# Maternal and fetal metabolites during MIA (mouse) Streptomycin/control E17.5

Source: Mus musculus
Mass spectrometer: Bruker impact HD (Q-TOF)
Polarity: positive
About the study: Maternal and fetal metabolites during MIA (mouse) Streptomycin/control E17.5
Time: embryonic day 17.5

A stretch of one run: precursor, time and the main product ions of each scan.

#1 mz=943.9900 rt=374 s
#m/z|rel_int
153.013|0.13
178.051|0.08
201.073|0.08
336.952|0.15
382.920|0.09
441.005|0.12
443.796|0.09
447.246|0.08
488.949|0.08
499.109|0.10
518.814|0.09
530.745|0.12
533.047|0.08
544.907|0.08
552.641|0.11
568.940|0.11
591.641|0.11
598.697|0.09
598.928|0.10
607.306|0.11
642.229|0.10
711.580|0.09
768.813|0.09
774.959|0.12
780.767|0.11
809.509|0.11
814.778|0.11
849.831|0.09
879.958|0.13
890.548|0.09
901.845|0.09
919.662|0.11
924.039|0.11
941.545|0.10
942.397|0.08
943.990|1.00

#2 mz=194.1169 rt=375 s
#m/z|rel_int
89.060|0.88
125.092|0.64
135.954|0.88
151.962|0.64
169.985|1.00
170.944|0.58
170.973|0.85
190.994|0.61

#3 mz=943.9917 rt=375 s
#m/z|rel_int
100.951|0.15
191.903|0.08
219.197|0.18
301.231|0.09
335.895|0.09
339.290|0.10
425.010|0.09
428.914|0.10
502.812|0.10
533.762|0.11
582.870|0.08
586.964|0.09
588.016|0.09
612.809|0.09
626.824|0.13
641.124|0.08
644.008|0.09
671.016|0.08
704.817|0.08
712.998|0.09
728.842|0.08
741.025|0.09
749.243|0.10
794.812|0.14
845.055|0.13
847.035|0.08
854.332|0.12
867.645|0.08
882.609|0.08
884.700|0.12
887.398|0.09
888.000|0.09
899.963|0.09
941.384|0.12
941.487|0.08
943.989|1.00

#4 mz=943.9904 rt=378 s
#m/z|rel_int
173.084|0.14
184.072|0.11
194.974|0.09
217.063|0.10
252.098|0.14
365.158|0.11
407.376|0.09
444.833|0.11
504.212|0.11
506.832|0.10
522.718|0.09
560.002|0.13
562.827|0.10
598.802|0.09
600.704|0.09
616.874|0.09
622.597|0.13
636.768|0.14
645.587|0.16
653.292|0.14
678.903|0.10
686.793|0.10
691.934|0.09
698.411|0.10
713.158|0.13
749.209|0.12
755.043|0.10
798.666|0.13
800.995|0.15
836.159|0.09
837.506|0.09
853.276|0.14
876.959|0.09
878.945|0.09
924.406|0.09
943.998|1.00

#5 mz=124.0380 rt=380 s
#m/z|rel_int
115.963|0.04
116.970|0.05
124.039|1.00

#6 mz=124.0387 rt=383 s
#m/z|rel_int
106.066|0.07
124.039|1.00

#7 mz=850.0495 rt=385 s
#m/z|rel_int
87.049|0.05
145.995|0.05
184.019|0.05
229.906|0.05
234.972|0.06
236.959|0.11
245.932|0.16
246.920|0.06
257.959|0.06
267.015|0.05
297.936|0.05
299.929|0.12
331.903|0.05
372.989|0.05
386.933|0.05
397.008|0.05
408.875|0.07
443.028|0.05
519.927|0.06
541.944|0.06
566.154|0.06
568.197|0.05
583.979|0.06
667.867|0.05
675.983|0.09
679.720|0.05
737.696|0.06
742.039|0.07
754.901|0.07
760.068|0.05
782.953|0.06
803.050|0.06
808.002|1.00
808.998|0.20
811.877|0.09
850.045|0.41

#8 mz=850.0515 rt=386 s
#m/z|rel_int
211.022|0.05
243.934|0.04
245.939|0.05
247.938|0.04
251.959|0.04
272.852|0.04
299.917|0.05
301.957|0.04
310.926|0.06
320.913|0.05
326.960|0.05
337.947|0.07
340.923|0.04
362.955|0.05
378.927|0.05
411.321|0.04
460.980|0.05
471.949|0.04
494.708|0.04
537.005|0.05
544.902|0.04
554.839|0.04
561.963|0.04
594.949|0.04
602.054|0.04
618.837|0.05
629.034|0.05
660.087|0.04
675.970|0.16
763.308|0.05
768.948|0.04
792.692|0.07
798.636|0.06
807.997|1.00
809.014|0.28
850.039|0.25

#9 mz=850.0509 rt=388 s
#m/z|rel_int
173.014|0.06
175.988|0.06
185.945|0.05
228.884|0.04
228.983|0.05
233.977|0.04
245.936|0.13
249.906|0.05
254.977|0.05
298.077|0.04
308.951|0.05
317.939|0.05
359.945|0.05
367.179|0.05
368.857|0.05
369.813|0.07
379.975|0.07
429.085|0.06
523.938|0.10
527.197|0.05
543.964|0.07
564.951|0.05
617.653|0.07
665.929|0.05
675.971|0.08
675.994|0.11
693.984|0.05
707.943|0.07
750.881|0.06
794.791|0.05
796.882|0.05
807.835|0.06
807.998|1.00
808.988|0.14
820.091|0.05
850.044|0.38

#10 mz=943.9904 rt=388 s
#m/z|rel_int
143.054|0.09
182.903|0.16
204.087|0.10
224.035|0.14
266.942|0.08
276.928|0.11
296.917|0.13
328.937|0.08
331.104|0.11
336.935|0.12
353.308|0.15
363.201|0.10
425.871|0.10
458.829|0.09
494.848|0.09
514.749|0.09
521.528|0.12
534.537|0.11
540.277|0.10
563.727|0.12
596.792|0.08
610.874|0.08
613.997|0.09
642.748|0.14
688.685|0.10
689.786|0.11
717.962|0.10
738.755|0.09
773.413|0.12
785.044|0.10
800.688|0.09
802.036|0.09
803.385|0.12
806.335|0.15
901.581|0.10
943.989|1.00

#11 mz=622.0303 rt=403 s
#m/z|rel_int
98.976|0.05
154.931|0.05
176.997|0.07
225.994|0.07
228.965|0.05
245.937|0.07
252.971|0.05
266.904|0.05
285.951|0.04
287.151|0.07
309.767|0.05
311.939|0.06
366.888|0.05
368.767|0.05
375.747|0.07
388.784|0.05
455.987|0.07
466.707|0.07
474.040|0.07
478.979|0.05
485.768|0.05
515.276|0.05
517.848|0.05
524.736|0.05
538.769|0.06
539.997|0.11
540.041|0.05
558.812|0.10
572.018|0.05
573.354|0.07
583.061|0.05
597.044|0.05
603.342|0.05
619.155|0.05
619.373|0.12
622.026|1.00

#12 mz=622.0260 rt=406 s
#m/z|rel_int
168.972|0.06
204.976|0.05
210.920|0.05
225.928|0.04
226.976|0.06
231.174|0.05
247.991|0.05
267.945|0.05
313.971|0.07
329.965|0.05
330.959|0.04
335.189|0.07
337.107|0.05
337.791|0.07
343.770|0.05
345.878|0.05
371.962|0.04
373.194|0.05
393.963|0.04
396.963|0.05
427.118|0.06
436.785|0.05
455.977|0.04
478.964|0.08
492.795|0.04
540.009|0.20
549.785|0.05
551.139|0.06
554.860|0.04
558.020|0.04
561.536|0.06
597.403|0.07
607.325|0.05
619.370|0.21
620.420|0.04
622.027|1.00

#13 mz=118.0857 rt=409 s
#m/z|rel_int
76.929|0.10
118.085|1.00

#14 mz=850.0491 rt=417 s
#m/z|rel_int
165.944|0.05
179.986|0.06
236.962|0.05
265.301|0.05
274.938|0.05
308.964|0.07
320.908|0.06
325.728|0.05
328.965|0.05
347.994|0.07
367.747|0.05
391.931|0.07
404.866|0.05
431.937|0.05
447.786|0.05
451.945|0.10
462.996|0.08
471.961|0.06
491.341|0.05
594.768|0.05
656.984|0.05
675.990|0.15
676.998|0.07
694.000|0.05
706.341|0.05
710.855|0.05
768.646|0.05
798.499|0.05
799.832|0.06
805.865|0.06
807.998|1.00
808.999|0.22
810.014|0.05
810.883|0.05
830.286|0.06
850.051|0.51

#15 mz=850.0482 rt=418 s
#m/z|rel_int
87.046|0.07
132.984|0.06
227.929|0.07
258.972|0.07
258.999|0.05
288.006|0.06
299.922|0.06
322.926|0.05
383.989|0.06
409.938|0.05
431.941|0.06
437.071|0.06
520.508|0.06
522.654|0.06
523.951|0.04
543.960|0.08
561.554|0.05
577.038|0.07
584.972|0.05
631.791|0.05
655.975|0.07
656.909|0.07
672.510|0.05
675.958|0.12
675.995|0.11
677.992|0.06
718.832|0.05
783.418|0.05
786.345|0.04
787.374|0.06
807.907|0.12
807.997|1.00
809.000|0.33
822.218|0.06
845.125|0.05
850.054|0.25

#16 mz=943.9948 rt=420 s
#m/z|rel_int
79.050|0.10
138.968|0.08
184.054|0.08
216.878|0.07
264.969|0.11
266.911|0.06
281.239|0.06
322.799|0.09
332.825|0.06
354.907|0.10
396.260|0.08
450.711|0.06
508.809|0.08
524.405|0.17
529.700|0.07
536.569|0.07
544.712|0.12
566.886|0.10
567.889|0.07
570.806|0.11
575.765|0.06
577.213|0.07
591.001|0.09
599.006|0.07
606.596|0.08
612.419|0.08
683.565|0.07
688.918|0.08
689.976|0.07
728.766|0.09
798.742|0.06
802.548|0.14
835.761|0.07
851.540|0.06
900.603|0.07
943.993|1.00

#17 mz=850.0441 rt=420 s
#m/z|rel_int
82.946|0.05
133.085|0.03
217.929|0.03
246.934|0.04
248.922|0.05
249.896|0.03
294.839|0.04
299.938|0.03
307.034|0.03
336.871|0.03
340.921|0.03
389.180|0.04
415.946|0.03
432.695|0.04
446.336|0.03
520.493|0.03
523.948|0.03
524.480|0.03
539.640|0.04
544.930|0.03
563.868|0.03
563.959|0.06
576.589|0.03
621.514|0.03
672.681|0.03
675.961|0.08
745.090|0.03
748.437|0.06
772.948|0.05
806.998|0.03
807.891|0.07
808.000|1.00
809.000|0.13
810.007|0.04
829.739|0.03
850.056|0.15

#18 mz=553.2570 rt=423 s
#m/z|rel_int
125.145|0.12
133.086|0.11
133.971|0.12
135.974|0.12
230.920|0.09
250.953|0.09
255.285|0.09
255.925|0.09
274.995|0.09
297.847|0.09
299.919|0.08
316.976|0.13
331.830|0.09
364.985|0.09
375.995|0.11
400.300|0.11
408.995|0.10
427.983|0.12
443.880|0.10
453.005|0.12
453.966|0.09
519.014|0.09
523.636|0.12
527.491|0.12
527.927|0.12
527.992|0.47
528.987|0.10
529.210|0.09
529.488|0.09
530.869|0.12
536.997|0.41
537.503|0.09
537.993|0.15
540.506|0.18
548.508|0.10
553.252|1.00

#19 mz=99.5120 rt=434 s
#m/z|rel_int
97.007|0.73
98.010|1.00

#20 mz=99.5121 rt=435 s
#m/z|rel_int
88.004|0.30
96.008|0.24
96.992|0.33
97.008|1.00

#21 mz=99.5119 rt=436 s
#m/z|rel_int
83.996|0.22
88.024|0.14
97.009|1.00
98.010|0.51

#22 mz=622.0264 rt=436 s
#m/z|rel_int
130.971|0.09
226.977|0.07
242.939|0.07
243.936|0.16
245.942|0.13
248.981|0.09
269.939|0.15
270.917|0.09
287.941|0.07
287.964|0.07
289.984|0.09
297.995|0.11
331.218|0.07
331.964|0.07
351.831|0.08
393.954|0.08
400.737|0.08
408.804|0.06
414.988|0.07
424.944|0.06
435.976|0.07
450.203|0.08
480.163|0.06
523.020|0.09
524.321|0.08
537.655|0.08
540.015|0.08
541.003|0.11
543.675|0.06
558.022|0.10
563.792|0.08
574.365|0.07
619.377|0.13
619.435|0.11
620.340|0.08
622.032|1.00

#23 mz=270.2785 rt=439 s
#m/z|rel_int
84.961|0.05
114.971|0.05
176.964|0.05
186.950|0.04
194.924|0.04
219.868|0.04
222.906|0.04
228.225|0.04
229.001|0.04
270.281|1.00

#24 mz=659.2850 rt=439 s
#m/z|rel_int
132.990|0.10
142.945|0.08
160.962|0.07
202.012|0.08
241.068|0.09
266.955|0.08
295.189|0.07
304.778|0.07
307.295|0.10
336.961|0.12
391.157|0.10
445.532|0.10
482.998|0.07
517.884|0.06
552.746|0.05
580.102|0.08
591.430|0.06
600.592|0.05
616.936|0.06
617.934|0.04
618.966|0.06
619.180|0.07
623.523|0.08
634.622|0.06
636.022|0.04
638.305|0.08
654.619|0.04
659.293|1.00

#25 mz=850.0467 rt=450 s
#m/z|rel_int
99.042|0.06
117.955|0.05
124.038|0.06
136.981|0.06
166.906|0.05
169.102|0.06
181.101|0.05
220.889|0.05
235.826|0.07
245.940|0.08
250.910|0.07
254.966|0.06
265.993|0.05
268.923|0.05
298.900|0.05
299.929|0.05
333.936|0.07
410.951|0.06
449.783|0.05
471.966|0.05
500.998|0.05
543.954|0.06
563.961|0.15
568.552|0.06
634.555|0.06
643.021|0.05
675.993|0.09
690.627|0.06
723.642|0.05
794.677|0.05
801.655|0.05
807.992|1.00
809.008|0.36
810.960|0.05
829.022|0.05
850.053|0.20

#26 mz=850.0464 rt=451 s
#m/z|rel_int
184.899|0.06
185.946|0.05
243.945|0.05
245.941|0.06
309.981|0.07
320.915|0.05
350.942|0.07
359.949|0.06
410.786|0.05
506.676|0.06
523.957|0.06
538.511|0.05
541.971|0.06
543.967|0.05
559.765|0.07
563.930|0.05
563.964|0.05
585.233|0.05
623.695|0.07
664.835|0.05
675.937|0.07
676.007|0.08
676.648|0.06
676.810|0.06
676.967|0.05
690.593|0.05
718.025|0.05
736.639|0.06
793.958|0.06
807.920|0.11
808.001|1.00
808.821|0.06
809.000|0.16
811.474|0.05
831.714|0.07
850.043|0.27

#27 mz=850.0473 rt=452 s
#m/z|rel_int
173.021|0.07
245.930|0.12
246.921|0.07
259.952|0.07
266.933|0.06
292.925|0.07
323.086|0.09
361.940|0.05
428.806|0.08
507.380|0.07
521.499|0.07
524.445|0.08
563.939|0.06
591.574|0.06
591.636|0.06
601.686|0.06
634.963|0.06
636.965|0.06
675.994|0.17
693.979|0.06
695.594|0.08
695.958|0.06
695.985|0.07
721.997|0.07
723.121|0.06
723.617|0.09
746.606|0.06
749.868|0.07
764.646|0.07
792.413|0.07
807.999|1.00
809.009|0.16
809.998|0.06
845.070|0.07
846.713|0.06
850.041|0.45

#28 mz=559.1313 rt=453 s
#m/z|rel_int
117.004|0.04
180.003|0.04
209.007|0.06
210.008|0.04
221.903|0.04
224.061|0.09
225.058|0.05
226.046|0.07
256.787|0.06
278.146|0.05
283.040|0.05
285.011|0.04
321.907|0.03
369.350|0.05
373.093|0.10
375.091|0.04
381.750|0.04
387.800|0.05
393.775|0.04
409.917|0.05
468.771|0.04
483.946|0.05
492.980|0.04
495.833|0.05
497.761|0.04
498.789|0.05
501.597|0.05
510.113|0.05
521.738|0.04
527.049|0.06
535.714|0.07
537.992|0.05
540.615|0.07
556.401|0.06
557.076|0.04
559.130|1.00

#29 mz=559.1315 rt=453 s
#m/z|rel_int
87.045|0.02
120.990|0.03
145.049|0.02
182.892|0.03
183.919|0.02
214.948|0.02
219.001|0.02
224.058|0.02
225.053|0.04
227.023|0.02
287.005|0.02
301.070|0.03
307.984|0.02
326.756|0.03
356.076|0.02
358.066|0.02
371.093|0.03
372.051|0.02
373.097|0.05
374.975|0.02
375.071|0.02
445.275|0.02
446.863|0.03
472.821|0.03
481.333|0.02
513.927|0.02
516.329|0.03
519.494|0.03
521.026|0.03
530.753|0.04
533.175|0.02
538.860|0.03
539.835|0.03
540.345|0.02
541.396|0.03
559.130|1.00

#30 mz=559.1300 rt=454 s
#m/z|rel_int
82.945|0.04
137.923|0.04
225.062|0.03
226.049|0.06
247.118|0.04
254.248|0.03
285.020|0.04
301.060|0.05
302.045|0.03
317.036|0.03
324.792|0.03
346.975|0.03
356.074|0.05
359.065|0.03
364.812|0.03
372.103|0.03
373.095|0.07
375.100|0.06
398.743|0.05
405.796|0.04
408.828|0.03
478.930|0.03
491.509|0.03
501.006|0.03
509.709|0.05
509.831|0.03
511.859|0.03
515.171|0.03
516.405|0.03
524.613|0.04
531.471|0.03
548.032|0.03
548.999|0.03
556.421|0.08
556.997|0.04
559.130|1.00

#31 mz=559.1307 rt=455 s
#m/z|rel_int
85.101|0.02
154.059|0.03
211.021|0.03
223.068|0.06
226.042|0.03
228.048|0.02
287.009|0.02
289.000|0.02
299.084|0.02
300.059|0.03
302.069|0.04
336.988|0.03
342.900|0.03
357.073|0.03
361.038|0.02
361.099|0.03
372.102|0.02
373.100|0.05
394.904|0.02
428.161|0.03
436.811|0.02
445.273|0.02
449.810|0.02
458.078|0.03
467.010|0.02
468.752|0.03
481.730|0.02
505.189|0.02
515.202|0.04
517.801|0.02
519.985|0.02
528.065|0.02
533.824|0.03
538.344|0.02
540.343|0.02
559.132|1.00

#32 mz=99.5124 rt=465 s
#m/z|rel_int
88.004|0.38
97.009|1.00

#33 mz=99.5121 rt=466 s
#m/z|rel_int
74.935|0.09
88.003|0.20
88.024|0.37
92.945|0.15
97.009|1.00

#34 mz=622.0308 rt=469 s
#m/z|rel_int
99.989|0.13
125.992|0.08
152.993|0.07
236.885|0.10
239.891|0.10
259.813|0.09
269.933|0.08
270.007|0.06
272.990|0.08
288.928|0.09
292.917|0.08
292.973|0.10
327.918|0.10
329.989|0.09
333.960|0.09
354.944|0.07
358.060|0.06
376.875|0.07
405.740|0.06
415.969|0.07
435.056|0.10
446.722|0.09
459.790|0.07
464.760|0.09
478.002|0.10
490.706|0.08
495.011|0.07
540.000|0.07
542.187|0.10
555.142|0.07
590.757|0.07
596.961|0.08
619.370|0.14
620.184|0.08
620.364|0.08
622.031|1.00

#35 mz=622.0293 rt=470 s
#m/z|rel_int
175.127|0.08
227.993|0.06
233.832|0.06
243.943|0.05
245.887|0.05
246.919|0.07
246.983|0.07
247.941|0.11
265.938|0.07
289.882|0.09
290.931|0.07
296.785|0.08
336.789|0.07
349.952|0.05
350.029|0.06
355.937|0.06
390.819|0.06
447.707|0.07
448.810|0.06
456.853|0.07
467.105|0.07
469.460|0.06
484.944|0.08
485.126|0.06
499.260|0.07
507.704|0.06
508.967|0.10
515.324|0.07
540.005|0.06
585.597|0.10
596.954|0.05
602.657|0.05
619.369|0.06
620.358|0.07
620.390|0.08
622.033|1.00

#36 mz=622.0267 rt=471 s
#m/z|rel_int
124.038|0.06
204.152|0.08
207.085|0.06
231.050|0.08
233.180|0.09
247.928|0.05
261.213|0.06
262.923|0.06
289.922|0.05
292.790|0.05
313.765|0.06
333.928|0.09
338.893|0.08
352.953|0.06
355.189|0.06
363.792|0.05
393.967|0.05
395.963|0.05
406.852|0.07
410.392|0.06
423.897|0.07
457.981|0.07
478.996|0.05
500.692|0.05
505.189|0.05
520.016|0.05
530.947|0.08
540.004|0.05
542.202|0.05
544.746|0.08
555.828|0.06
571.150|0.06
597.260|0.08
619.362|0.17
619.500|0.06
622.025|1.00

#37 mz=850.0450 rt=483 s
#m/z|rel_int
132.988|0.07
208.904|0.07
210.926|0.06
232.920|0.06
243.721|0.09
245.060|0.07
254.255|0.07
298.936|0.07
339.946|0.08
411.948|0.07
426.952|0.06
429.736|0.09
545.288|0.09
563.971|0.13
570.709|0.06
647.424|0.07
653.675|0.08
655.654|0.09
675.983|0.10
696.003|0.08
699.715|0.06
756.449|0.07
789.259|0.08
795.760|0.07
803.734|0.09
805.500|0.09
807.023|0.08
807.812|0.10
808.002|1.00
808.999|0.22
810.004|0.17
826.388|0.11
837.456|0.07
845.005|0.08
847.776|0.07
850.052|0.65

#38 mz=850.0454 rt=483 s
#m/z|rel_int
82.944|0.05
115.962|0.07
141.069|0.06
159.034|0.05
162.906|0.04
175.995|0.04
182.964|0.05
196.063|0.06
245.933|0.07
256.972|0.04
356.778|0.04
370.756|0.04
402.936|0.07
413.881|0.04
439.725|0.04
451.294|0.04
471.957|0.05
478.997|0.04
503.077|0.04
543.901|0.04
543.957|0.07
554.317|0.04
563.961|0.07
620.706|0.04
633.590|0.04
656.008|0.09
675.981|0.07
698.419|0.04
721.586|0.05
807.853|0.05
807.995|1.00
809.010|0.19
809.621|0.05
810.007|0.06
846.253|0.04
850.037|0.07

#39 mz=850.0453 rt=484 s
#m/z|rel_int
140.987|0.03
167.010|0.03
168.042|0.03
175.986|0.03
212.918|0.04
245.933|0.04
251.904|0.03
260.959|0.03
284.890|0.03
319.936|0.04
335.932|0.03
348.929|0.04
359.032|0.03
383.803|0.03
416.962|0.03
473.091|0.04
498.704|0.03
503.940|0.03
543.888|0.04
543.960|0.10
566.017|0.03
655.972|0.05
675.970|0.04
693.983|0.03
695.977|0.06
712.990|0.04
732.641|0.03
743.531|0.03
744.878|0.03
807.915|0.05
808.006|1.00
808.564|0.05
808.997|0.15
829.586|0.03
846.567|0.07
850.053|0.25

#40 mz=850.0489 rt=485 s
#m/z|rel_int
149.060|0.05
185.946|0.04
245.941|0.10
247.930|0.04
248.918|0.03
250.914|0.04
267.176|0.05
309.293|0.03
339.938|0.04
352.839|0.03
396.753|0.04
411.948|0.03
431.942|0.04
471.952|0.03
563.966|0.06
571.019|0.03
583.982|0.03
656.974|0.04
675.937|0.04
675.979|0.10
693.975|0.05
695.999|0.08
698.629|0.04
708.939|0.05
710.664|0.04
733.458|0.03
735.290|0.05
758.593|0.03
762.852|0.04
769.100|0.03
807.909|0.07
808.003|1.00
808.996|0.16
810.004|0.03
828.998|0.03
850.041|0.47
